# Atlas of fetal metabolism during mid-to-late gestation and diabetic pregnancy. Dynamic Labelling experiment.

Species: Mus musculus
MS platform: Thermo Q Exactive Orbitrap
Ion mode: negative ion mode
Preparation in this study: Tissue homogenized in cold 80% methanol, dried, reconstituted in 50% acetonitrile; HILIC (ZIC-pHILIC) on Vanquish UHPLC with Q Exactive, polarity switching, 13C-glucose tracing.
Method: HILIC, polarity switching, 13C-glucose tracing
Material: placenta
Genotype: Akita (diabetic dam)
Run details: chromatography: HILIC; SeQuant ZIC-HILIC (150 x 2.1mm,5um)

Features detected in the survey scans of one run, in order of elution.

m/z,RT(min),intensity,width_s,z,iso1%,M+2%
264.9072,9.40,4.4e4,55,-,-,-
304.8996,9.40,3.1e4,45,-,-,-
261.0718,9.40,2.9e4,14,-,-,-
280.8811,9.40,1.7e4,45,-,-,-
94.9823,9.40,1.6e4,18,-,-,-
166.0601,9.40,1.5e4,44,-,-,-
178.9325,9.40,1.1e4,31,-,-,-
111.0436,9.40,9.7e3,21,-,-,-
405.0998,9.40,8.6e3,14,-,-,-
228.9305,9.46,1.7e5,45,-,-,-
190.0342,9.46,1.1e5,17,-,-,-
173.9559,9.46,5.4e4,34,-,-,-
763.1881,9.46,5.4e4,24,1,26,-
174.9532,9.46,3.5e4,34,-,-,-
243.0610,9.46,2.7e4,14,-,-,-
785.1703,9.46,2.6e4,21,-,-,-
288.0825,9.46,2.5e4,17,-,-,-
277.9235,9.46,2.3e4,34,-,-,-
134.9715,9.46,2.1e4,55,-,-,-
370.8706,9.46,1.8e4,41,-,-,-
312.9129,9.46,1.7e4,28,-,-,-
268.9234,9.46,1.6e4,31,-,-,-
238.9278,9.46,1.6e4,41,-,-,-
267.9569,9.46,1.4e4,52,-,-,-
236.9201,9.46,1.4e4,38,-,-,-
125.8987,9.46,1.2e4,24,-,-,-
347.9861,9.46,1.2e4,21,-,-,-
330.8788,9.46,1.1e4,21,-,-,-
144.9739,9.46,1.1e4,28,-,-,-
162.0473,9.46,1.0e4,17,-,-,-
132.8663,9.46,9.1e3,17,-,-,-
162.9589,9.52,1.4e5,41,-,-,-
687.1937,9.52,1.3e5,24,1,25,-
73.9136,9.52,7.6e4,21,-,-,-
113.0229,9.52,7.0e4,28,-,-,-
281.0033,9.52,6.7e4,14,-,-,-
567.1515,9.52,6.2e4,21,1,21,-
545.1700,9.52,5.7e4,24,1,26,-
244.9046,9.52,4.9e4,45,-,-,-
587.1803,9.52,4.6e4,24,1,24,-
589.1335,9.52,3.8e4,21,-,-,-
155.9454,9.52,3.6e4,31,-,-,-
310.8764,9.52,3.4e4,38,-,-,-
312.0099,9.52,2.4e4,45,-,-,-
73.9126,9.52,2.4e4,24,-,-,-
807.1522,9.52,2.2e4,21,-,-,-
709.1753,9.52,2.1e4,21,-,-,-
233.9229,9.52,2.1e4,24,-,-,-
171.9589,9.52,2.0e4,45,-,-,-
991.6873,9.52,1.8e4,14,-,-,-
701.1882,9.52,1.8e4,14,-,-,-
215.0458,9.52,1.8e4,51,-,-,-
74.0251,9.52,1.7e4,17,-,-,-
793.1580,9.52,1.7e4,17,-,-,-
258.9023,9.52,1.7e4,45,-,-,-
991.2856,9.52,1.7e4,21,-,-,-
826.4052,9.52,1.5e4,17,-,-,-
234.9201,9.52,1.5e4,21,-,-,-
280.9018,9.52,1.4e4,34,-,-,-
360.8864,9.52,8.4e3,17,-,-,-
232.9233,9.58,1.5e5,28,-,-,-
309.5053,9.58,1.3e5,14,-,-,-
274.1399,9.58,6.7e4,14,-,-,-
334.8947,9.58,4.4e4,34,-,-,-
620.0173,9.58,3.9e4,14,-,-,-
338.0649,9.58,3.2e4,14,-,-,-
767.2420,9.58,2.4e4,34,-,-,-
156.9426,9.58,2.2e4,34,-,-,-
229.0453,9.58,2.1e4,14,-,-,-
868.2905,9.58,2.0e4,34,-,-,-
304.0775,9.58,1.7e4,14,-,-,-
292.8905,9.58,1.7e4,24,-,-,-
377.9812,9.58,1.5e4,28,-,-,-
237.9309,9.58,1.5e4,31,-,-,-
310.9009,9.58,1.2e4,21,-,-,-
226.9951,9.58,1.1e4,14,-,-,-
96.9867,9.58,9.9e3,21,-,-,-
254.9181,9.58,9.7e3,17,-,-,-
188.9379,9.64,1.2e5,52,-,-,-
208.9332,9.64,7.1e4,24,-,-,-
204.9119,9.64,7.1e4,55,-,-,-
294.9024,9.64,5.4e4,41,-,-,-
286.9109,9.64,3.5e4,21,-,-,-
150.9608,9.64,2.1e4,13,-,-,-
400.8666,9.64,2.0e4,28,-,-,-
350.8685,9.64,1.8e4,34,-,-,-
220.9172,9.64,1.6e4,48,-,-,-
298.9123,9.64,1.4e4,28,-,-,-
288.9079,9.64,1.3e4,17,-,-,-
194.9384,9.64,1.3e4,34,-,-,-
260.9277,9.64,1.0e4,21,-,-,-
276.9305,9.64,1.0e4,17,-,-,-
156.9535,9.64,9.9e3,21,-,-,-
177.0906,9.64,8.6e3,14,-,-,-
210.9709,9.69,1.4e5,21,-,-,-
206.9661,9.69,1.3e5,20,-,-,-
287.9522,9.69,5.8e4,21,-,-,-
228.9482,9.69,5.6e4,17,-,-,-
270.9380,9.69,4.4e4,27,-,-,-
366.9251,9.69,4.1e4,24,-,-,-
138.9860,9.69,3.7e4,17,-,-,-
209.9746,9.69,3.5e4,21,-,-,-
110.9684,9.69,2.9e4,13,-,-,-
322.0429,9.69,2.8e4,17,-,-,-
285.0717,9.75,1.7e5,13,-,-,-
187.9942,9.75,1.5e5,20,-,-,-
236.0220,9.75,1.5e5,17,-,-,-
681.0693,9.75,6.0e4,13,-,-,-
105.0178,9.75,5.8e4,20,-,-,-
304.9337,9.75,3.8e4,10,-,-,-
204.9976,9.75,2.7e4,17,-,-,-
288.9581,9.81,1.8e5,13,-,-,-
665.0651,9.81,1.4e5,17,1,17,40
332.0290,9.81,1.3e5,13,-,-,-
351.0552,9.81,1.3e5,13,-,-,-
366.9350,9.81,1.1e5,13,-,-,-
246.0607,9.81,9.1e4,13,-,-,-
282.9518,9.81,8.3e4,13,-,-,-
138.9691,9.81,6.4e4,20,-,-,-
162.9561,9.81,6.0e4,17,-,-,-
478.0846,9.81,5.6e4,13,-,-,-
262.9617,9.81,5.4e4,13,-,-,-
318.0926,9.81,5.2e4,13,-,-,-
158.0806,9.81,4.9e4,13,-,-,-
216.9169,9.81,4.3e4,23,-,-,-
610.0537,9.81,3.4e4,13,-,-,-
211.9950,9.81,3.0e4,13,-,-,-
192.0216,9.81,1.7e4,82,-,-,-
834.9939,9.81,1.4e4,13,-,-,-
315.0398,9.81,1.4e4,13,-,-,-
108.0439,9.81,1.2e4,225,-,-,-
155.0697,9.81,1.1e4,88,-,-,-
677.0873,9.86,2.0e5,17,1,22,-
338.0471,9.86,1.9e5,17,-,-,-
306.0749,9.86,1.8e5,17,-,-,-
775.0565,9.86,1.2e5,17,-,-,-
649.0972,9.86,1.0e5,17,-,-,-
275.0873,9.86,9.7e4,13,-,-,-
296.0622,9.86,9.7e4,13,-,-,-
194.9353,9.86,8.3e4,13,-,-,-
671.0793,9.86,6.0e4,17,-,-,-
291.0821,9.86,5.8e4,13,-,-,-
797.0391,9.86,5.1e4,20,1,28,-
851.0432,9.86,4.5e4,13,-,-,-
829.0609,9.86,4.2e4,13,-,-,-
693.0624,9.86,3.9e4,17,-,-,-
699.0703,9.86,3.7e4,20,-,-,-
297.0814,9.86,3.4e4,13,-,-,-
819.0189,9.86,3.2e4,13,-,-,-
380.0137,9.86,3.0e4,13,-,-,-
791.0297,9.86,2.4e4,13,-,-,-
669.0570,9.86,2.2e4,13,-,-,-
476.0693,9.86,2.1e4,13,-,-,-
72.0076,9.86,1.4e4,68,-,-,-
221.1170,9.86,9.1e3,71,-,-,-
158.9329,9.91,1.6e5,23,-,-,-
194.9260,9.91,1.3e5,13,-,-,-
139.0054,9.91,1.3e5,54,-,-,-
319.5650,9.91,1.2e5,13,-,-,-
260.8721,9.91,8.9e4,20,-,-,-
98.9627,9.91,6.9e4,20,-,-,-
97.9579,9.91,6.1e4,17,-,-,-
925.2326,9.91,4.7e4,17,-,-,-
313.0028,9.91,4.5e4,41,-,-,-
134.9143,9.91,4.4e4,20,-,-,-
308.0466,9.91,3.8e4,20,-,-,-
218.9038,9.91,3.7e4,13,-,-,-
254.9898,9.91,3.6e4,13,-,-,-
326.0415,9.91,2.8e4,23,-,-,-
120.9361,9.91,2.7e4,13,-,-,-
398.0141,9.91,2.5e4,13,-,-,-
240.8789,9.91,2.4e4,20,-,-,-
468.9815,9.91,2.1e4,13,-,-,-
91.9199,9.91,1.9e4,16,-,-,-
286.0026,9.91,1.8e4,17,-,-,-
307.9843,9.91,1.8e4,20,-,-,-
152.9847,9.91,1.8e4,20,-,-,-
236.9865,9.91,1.5e4,13,-,-,-
291.1989,9.91,1.2e4,54,-,-,-
353.1073,9.91,1.2e4,13,-,-,-
125.0592,9.91,1.1e4,54,-,-,-
224.9049,9.97,1.4e5,23,-,-,-
243.0610,9.97,5.6e4,13,-,-,-
395.0858,9.97,5.6e4,13,-,-,-
247.0559,9.97,5.5e4,17,-,-,-
264.8978,9.97,5.3e4,23,-,-,-
325.5182,9.97,5.2e4,13,-,-,-
652.0433,9.97,5.0e4,13,-,-,-
238.8996,9.97,4.4e4,27,-,-,-
234.9123,9.97,4.3e4,33,-,-,-
330.8691,9.97,2.9e4,20,-,-,-
258.8926,9.97,2.5e4,20,-,-,-
236.9105,9.97,2.4e4,23,-,-,-
300.8739,9.97,2.0e4,20,-,-,-
208.9332,10.03,7.5e4,20,-,-,-
273.0370,10.03,5.3e4,16,-,-,-
175.9971,10.03,5.2e4,13,-,-,-
286.9108,10.03,3.8e4,24,-,-,-
374.9847,10.03,3.5e4,13,-,-,-
849.2461,10.03,3.4e4,23,-,-,-
210.9303,10.03,2.9e4,13,-,-,-
205.0339,10.03,2.3e4,44,-,-,-
233.9229,10.08,3.5e4,34,-,-,-
352.0189,10.08,1.9e4,37,-,-,-
196.9274,10.08,1.8e4,328,-,-,-
300.8835,10.08,1.4e4,34,-,-,-
224.9145,10.14,9.3e4,177,-,-,-
264.9072,10.14,4.8e4,163,-,-,-
304.8996,10.14,3.7e4,41,-,-,-
198.9351,10.14,3.2e4,167,-,-,-
929.2958,10.14,3.1e4,34,1,40,-
370.8709,10.14,2.0e4,34,-,-,-
238.9278,10.14,1.9e4,164,-,-,-
307.9938,10.14,1.7e4,174,-,-,-
286.0121,10.14,1.7e4,210,-,-,-
166.0598,10.14,1.5e4,27,-,-,-
167.9428,10.14,1.1e4,160,-,-,-
209.0893,10.14,1.0e4,27,-,-,-
198.9165,10.14,9.6e3,17,-,-,-
347.9863,10.14,9.2e3,27,-,-,-
125.8988,10.14,9.1e3,17,-,-,-
201.9848,10.14,8.7e3,27,-,-,-
298.8945,10.14,8.1e3,24,-,-,-
196.0271,10.19,7.5e4,14,-,-,-
773.1949,10.19,4.7e4,17,1,25,-
166.9735,10.19,3.0e4,17,-,-,-
463.9645,10.19,2.8e4,14,-,-,-
386.0935,10.19,2.4e4,14,-,-,-
240.8883,10.19,2.2e4,133,-,-,-
258.9022,10.19,2.0e4,170,-,-,-
220.9172,10.19,1.6e4,167,-,-,-
236.9201,10.19,1.4e4,177,-,-,-
436.8423,10.19,1.1e4,143,-,-,-
267.9569,10.19,9.8e3,27,-,-,-
330.8788,10.19,8.8e3,38,-,-,-
386.1804,10.19,8.7e3,21,-,-,-
467.1056,10.19,8.0e3,14,-,-,-
322.8833,10.19,7.8e3,21,-,-,-
173.9560,10.25,9.2e4,37,1,15,-
275.0164,10.25,8.8e4,17,-,-,-
155.9454,10.25,6.3e4,37,-,-,-
174.9532,10.25,5.9e4,37,-,-,-
166.0165,10.25,5.7e4,17,-,-,-
156.9426,10.25,3.9e4,37,-,-,-
357.9964,10.25,3.8e4,17,-,-,-
280.8811,10.25,1.7e4,156,-,-,-
307.1499,10.25,1.2e4,27,-,-,-
320.8737,10.25,1.1e4,31,-,-,-
420.8531,10.25,9.9e3,28,-,-,-
116.0782,10.25,7.3e3,17,-,-,-
262.1438,10.25,6.7e3,24,-,-,-
648.0309,10.31,1.2e5,18,-,-,-
610.0872,10.31,8.0e4,18,-,-,-
989.3165,10.31,7.7e4,24,1,43,-
670.0127,10.31,6.0e4,14,-,-,-
220.5036,10.31,5.7e4,14,-,-,-
625.1834,10.31,4.7e4,14,-,-,-
343.0621,10.31,1.3e4,21,-,-,-
136.9348,10.31,9.9e3,27,-,-,-
483.9448,10.31,9.4e3,27,-,-,-
260.1281,10.31,8.9e3,35,-,-,-
184.0602,10.31,8.4e3,17,-,-,-
338.8858,10.31,7.9e3,24,-,-,-
171.9987,10.31,7.6e3,21,-,-,-
362.0492,10.37,9.5e4,21,-,-,-
463.9968,10.37,9.4e4,18,-,-,-
485.9789,10.37,4.4e4,18,-,-,-
507.9603,10.37,2.7e4,14,-,-,-
150.0405,10.37,1.3e4,14,-,-,-
96.9912,10.37,9.0e3,24,-,-,-
218.9094,10.37,7.8e3,28,-,-,-
402.9931,10.43,1.3e5,18,-,-,-
290.9666,10.43,1.3e5,14,-,-,-
504.9411,10.43,7.3e4,14,-,-,-
211.0000,10.43,4.5e4,17,-,-,-
526.9225,10.43,4.1e4,14,-,-,-
545.1699,10.43,1.6e4,18,-,-,-
127.0385,10.43,8.9e3,24,-,-,-
359.8691,10.43,7.8e3,24,-,-,-
308.9771,10.48,2.0e4,17,-,-,-
175.0232,10.54,1.7e5,24,-,-,-
146.0443,10.54,1.2e5,21,-,-,-
145.0603,10.54,1.0e5,17,-,-,-
126.0016,10.54,6.4e4,17,-,-,-
286.0591,10.54,6.2e4,17,-,-,-
324.0921,10.54,5.5e4,17,-,-,-
546.0726,10.54,5.1e4,14,-,-,-
323.0272,10.54,4.5e4,21,-,-,-
138.9399,10.54,4.3e4,334,-,-,-
220.8859,10.54,3.2e4,72,-,-,-
158.8915,10.54,1.7e4,30,-,-,-
326.8501,10.54,1.6e4,150,-,-,-
236.8687,10.54,1.6e4,44,-,-,-
366.8426,10.54,1.4e4,28,-,-,-
72.9682,10.54,1.4e4,153,-,-,-
191.0070,10.60,5.8e4,13,-,-,-
162.8918,10.60,5.2e4,34,-,-,-
304.0596,10.60,5.2e4,17,-,-,-
376.9230,10.60,3.9e4,13,-,-,-
160.8910,10.60,3.7e4,37,-,-,-
156.8932,10.60,3.0e4,34,-,-,-
159.8923,10.60,2.9e4,37,-,-,-
161.8925,10.60,2.0e4,34,-,-,-
191.0559,10.60,1.1e4,20,-,-,-
297.2422,10.60,1.1e4,220,-,-,-
85.0280,10.65,1.7e5,31,-,-,-
481.9749,10.65,1.6e5,13,-,-,-
147.0283,10.65,1.1e5,20,-,-,-
293.9959,10.65,1.1e5,13,-,-,-
340.9461,10.65,9.9e4,13,-,-,-
274.9750,10.65,9.4e4,13,-,-,-
230.9850,10.65,8.5e4,17,-,-,-
130.9970,10.65,8.1e4,13,-,-,-
372.9688,10.65,7.1e4,13,-,-,-
217.0148,10.65,7.0e4,13,-,-,-
332.9589,10.65,6.5e4,17,-,-,-
250.9563,10.65,5.7e4,13,-,-,-
169.0101,10.65,5.7e4,13,-,-,-
380.9387,10.65,4.9e4,13,-,-,-
228.9741,10.65,4.4e4,13,-,-,-
154.9970,10.65,4.2e4,13,-,-,-
148.9816,10.65,4.0e4,13,-,-,-
354.9409,10.65,3.9e4,13,-,-,-
402.0091,10.65,3.6e4,13,-,-,-
310.9771,10.65,2.9e4,13,-,-,-
356.9202,10.65,2.6e4,13,-,-,-
446.9099,10.65,2.6e4,13,-,-,-
114.9347,10.65,2.3e4,267,-,-,-
424.0874,10.65,2.1e4,13,-,-,-
396.9121,10.65,1.4e4,13,-,-,-
155.1061,10.65,1.4e4,808,-,-,-
103.0385,10.65,1.3e4,143,-,-,-
150.0003,10.65,1.2e4,654,-,-,-
182.9871,10.65,1.2e4,641,-,-,-
103.0021,10.65,9.6e3,24,-,-,-
157.0126,10.71,4.8e4,17,-,-,-
205.0337,10.71,2.7e4,13,-,-,-
386.0318,10.71,2.7e4,13,-,-,-
111.0032,10.71,2.1e4,13,-,-,-
338.0035,10.71,1.6e4,27,-,-,-
182.9299,10.71,1.2e4,167,-,-,-
138.0544,10.71,9.0e3,122,-,-,-
157.0603,10.71,8.1e3,34,-,-,-
259.0213,10.77,1.1e5,17,-,-,-
241.0106,10.77,3.2e4,20,-,-,-
90.0262,10.77,8.2e3,27,-,-,-
341.9972,10.82,1.8e5,13,-,-,-
740.1844,10.82,1.5e5,13,1,34,-
304.0773,10.82,1.3e5,13,-,-,-
260.8913,10.82,1.2e5,17,-,-,-
168.9892,10.82,9.7e4,17,-,-,-
238.9091,10.82,8.0e4,17,-,-,-
369.5882,10.82,6.9e4,13,-,-,-
286.0669,10.82,6.9e4,13,-,-,-
240.8696,10.82,5.7e4,20,-,-,-
238.8687,10.82,4.1e4,24,-,-,-
382.9512,10.82,4.1e4,13,-,-,-
354.8937,10.82,4.0e4,17,-,-,-
237.8698,10.82,3.9e4,44,-,-,-
220.8984,10.82,3.4e4,20,-,-,-
480.9282,10.82,2.9e4,13,-,-,-
376.9428,10.82,2.9e4,13,-,-,-
276.8651,10.82,2.8e4,13,-,-,-
366.9893,10.82,2.7e4,17,-,-,-
363.9795,10.82,2.2e4,13,-,-,-
239.8700,10.82,2.1e4,51,-,-,-
138.9786,10.82,1.9e4,17,-,-,-
448.8968,10.82,1.9e4,13,-,-,-
164.8938,10.82,1.6e4,34,-,-,-
246.0561,10.82,1.4e4,41,-,-,-
264.9509,10.88,2.0e5,24,-,-,-
166.9735,10.88,5.9e4,24,-,-,-
286.9327,10.88,3.5e4,27,-,-,-
234.8709,10.88,3.3e4,20,-,-,-
554.0843,10.88,3.0e4,13,-,-,-
615.0891,10.88,2.9e4,20,-,-,-
210.9302,10.88,2.1e4,44,-,-,-
242.8717,10.88,2.1e4,37,-,-,-
308.9146,10.88,2.0e4,20,-,-,-
330.8964,10.88,1.0e4,14,-,-,-
221.0806,10.88,8.7e3,136,-,-,-
166.0595,10.94,2.0e4,48,-,-,-
145.0126,10.94,1.3e4,24,-,-,-
200.9412,10.94,8.0e3,37,-,-,-
300.9019,10.99,8.1e3,85,-,-,-
201.1343,11.05,1.4e5,21,-,-,-
204.9118,11.05,1.4e5,430,-,-,-
368.9975,11.05,1.2e5,17,-,-,-
306.0753,11.05,4.6e4,17,-,-,-
178.9325,11.05,2.5e4,457,-,-,-
390.9796,11.05,1.9e4,14,-,-,-
156.9502,11.05,1.9e4,432,-,-,-
223.1163,11.05,1.2e4,14,-,-,-
320.8734,11.05,1.1e4,102,-,-,-
136.0388,11.05,7.6e3,61,-,-,-
362.8762,11.05,7.3e3,17,-,-,-
286.8892,11.11,1.3e4,89,-,-,-
422.8416,11.11,1.1e4,95,-,-,-
180.9246,11.11,1.1e4,51,-,-,-
206.9100,11.11,1.1e4,304,-,-,-
